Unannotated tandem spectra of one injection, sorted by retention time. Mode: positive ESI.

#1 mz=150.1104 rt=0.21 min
82.0099	9
88.0710	6
100.0214	8
106.0838	7
110.0058	39
114.0902	6
128.0170	115
132.0992	108
133.1051	7
137.0266	15
146.0271	49
150.1103	999

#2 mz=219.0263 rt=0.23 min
126.0243	103
129.0001	216
130.9960	145
136.0763	100
161.0265	223
163.0279	116
167.0208	103
170.0305	126
177.0048	129
177.0252	105
186.0426	134
191.0390	365
200.0432	823
219.0252	999

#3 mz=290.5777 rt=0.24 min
127.0371	23
155.0264	140
170.0325	58
182.0332	56
189.0029	25
191.0394	167
200.0040	24
200.0438	999
201.0426	45
208.0399	47
209.0471	90
219.0162	27
273.1093	26
274.1290	54

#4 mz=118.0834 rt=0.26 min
93.0165	60
99.0147	58
100.0265	143
100.0524	60
104.0380	46
106.0092	67
110.9721	42
114.9684	67
118.0827	999

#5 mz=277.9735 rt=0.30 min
86.0362	108
116.9579	92
130.0815	92
140.0687	98
170.9546	149
198.1086	98
216.1198	149
217.0488	111
233.9788	105
234.1371	92
244.1146	159
245.1303	92
247.0813	95
262.1271	999

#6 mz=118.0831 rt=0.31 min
81.0307	144
90.9424	76
99.0513	89
115.0338	130
118.0825	999

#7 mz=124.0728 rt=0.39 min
95.0327	68
118.9985	36
124.0724	999

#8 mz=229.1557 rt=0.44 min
84.9521	107
105.0328	144
138.0842	100
145.9280	84
146.9615	110
149.0571	498
159.9636	97
166.0544	144
184.0581	681
185.0654	84
186.9363	84
192.9567	124
204.0587	100
229.1567	999

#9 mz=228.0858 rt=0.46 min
105.0260	104
120.9807	119
142.0868	107
145.9292	101
149.0559	459
155.1033	85
166.0503	192
167.0738	85
169.9818	79
184.0597	760
186.0452	79
192.0577	157
204.9736	107
228.0883	999

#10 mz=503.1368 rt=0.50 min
127.0372	61
133.0474	63
149.0610	83
161.0292	96
181.0632	61
187.0561	83
273.0466	99
289.0403	96
341.0907	185
351.9788	99
373.0627	66
389.0694	71
405.0788	63
503.1400	999

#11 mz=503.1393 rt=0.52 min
161.0556	51
176.0694	55
177.0218	42
277.1414	44
289.0152	50
319.0034	42
341.0906	177
353.0348	42
365.1312	55
386.9420	42
387.0396	50
387.9969	55
397.1000	48
503.1341	999

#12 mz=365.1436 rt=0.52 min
139.0710	468
185.0122	574
190.0054	574
193.0163	468
206.9911	553
241.1550	553
243.9684	510
250.0136	446
261.0599	999
273.0551	510
282.0838	489
303.0642	595
342.8596	553
362.9930	616

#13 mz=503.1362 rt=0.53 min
97.0262	58
233.0811	76
282.0136	78
319.9608	97
324.0508	90
340.0724	93
341.0781	300
342.0826	71
343.0993	66
379.0570	61
385.9116	73
389.0277	68
413.0746	102
503.1361	999

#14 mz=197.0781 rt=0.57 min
84.9564	64
87.0396	76
93.0656	85
105.0253	96
136.9245	152
139.0264	58
151.0367	123
153.0535	50
155.0249	64
161.0456	93
172.9842	67
174.9685	53
191.0212	64
197.0744	999

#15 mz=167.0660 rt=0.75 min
84.9536	227
100.9681	44
105.0269	66
120.0753	125
125.9821	100
126.9866	50
137.0587	64
138.0222	89
140.0706	53
143.0269	100
143.9974	174
150.9992	53
151.0872	61
167.0679	999

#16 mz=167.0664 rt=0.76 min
84.9557	150
102.9671	61
105.0294	214
124.0808	47
130.0438	63
142.0456	74
151.9984	47
152.0245	82
153.0418	97
157.9588	69
163.0226	53
167.0669	999

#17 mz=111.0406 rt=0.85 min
87.5002	96
96.0059	81
98.5187	87
111.0393	999

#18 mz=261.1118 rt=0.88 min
115.0852	68
129.0167	87
132.9691	46
183.1005	65
191.0545	52
195.9922	54
196.1290	57
200.1230	52
207.0545	79
238.1525	73
242.0708	57
243.0419	65
257.0260	52
261.1115	999

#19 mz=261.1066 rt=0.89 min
81.0771	95
187.0069	54
188.1184	92
201.0369	57
205.9489	83
216.0205	75
234.2245	60
236.9854	78
261.1091	999

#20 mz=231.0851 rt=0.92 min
84.9548	83
183.9078	98
185.0409	129
187.0822	93
188.1096	135
194.9265	88
215.0214	93
231.0836	999

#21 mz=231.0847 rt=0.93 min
94.0621	418
95.0570	604
105.0259	976
128.9845	581
151.0629	581
158.9546	627
160.0853	534
188.0821	999
188.1193	953
203.9917	441
215.0702	534
216.9408	372

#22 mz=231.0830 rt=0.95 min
108.0498	114
112.0424	114
169.0150	114
179.0022	88
180.0045	149
187.1068	96
188.1277	223
189.9483	88
194.9587	92
197.0143	83
197.0665	101
200.0568	101
213.9552	118
231.0811	999

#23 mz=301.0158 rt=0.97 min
185.0812	54
186.0892	143
205.0221	20
218.2744	20
221.0575	999
222.0599	173
223.0560	132
301.0143	141

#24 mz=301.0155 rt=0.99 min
129.0512	27
157.0812	164
164.0726	21
184.0765	21
186.0893	174
204.0281	60
221.0583	999
221.1337	30
222.0610	175
223.0557	265
231.0514	21
265.0800	24
269.0489	27
301.0166	151

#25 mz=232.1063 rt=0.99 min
84.9547	359
85.0182	158
87.0374	180
94.0583	223
105.0276	151
121.9618	259
141.0515	216
149.0128	144
155.1058	172
187.0299	187
188.1180	999
190.9216	165
205.0355	172
232.1071	912

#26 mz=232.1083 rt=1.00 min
90.9457	106
95.0596	95
105.0288	209
115.9989	102
124.0492	95
134.9774	95
138.9987	117
187.1330	124
188.1179	534
201.0466	121
213.0503	106
215.1659	106
223.0547	230
232.1078	999

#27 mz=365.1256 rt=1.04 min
157.0874	505
198.9515	295
233.0761	999
234.0730	242
237.0309	168
244.1018	210
271.0250	410
272.9678	210
317.1934	252
348.0892	284

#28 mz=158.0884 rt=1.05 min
100.0432	361
112.9877	333
123.0776	305
128.9506	652
158.0849	999

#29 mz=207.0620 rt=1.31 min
166.9834	69
177.9548	53
188.0589	81
188.1306	50
198.9370	75
203.0037	106
207.0621	999

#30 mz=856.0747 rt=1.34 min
233.0766	973
234.0824	83
235.0569	999
236.0638	205
442.9648	77
541.8982	91
589.8943	83
592.0657	114
622.0262	151
644.0079	845
645.0153	131
678.3396	100
727.7930	77
747.8537	83

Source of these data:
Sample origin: Homo sapiens
Instrument: maXis
This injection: material: skin; clinical group: healthy
Data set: DrugMetabolism
Tags: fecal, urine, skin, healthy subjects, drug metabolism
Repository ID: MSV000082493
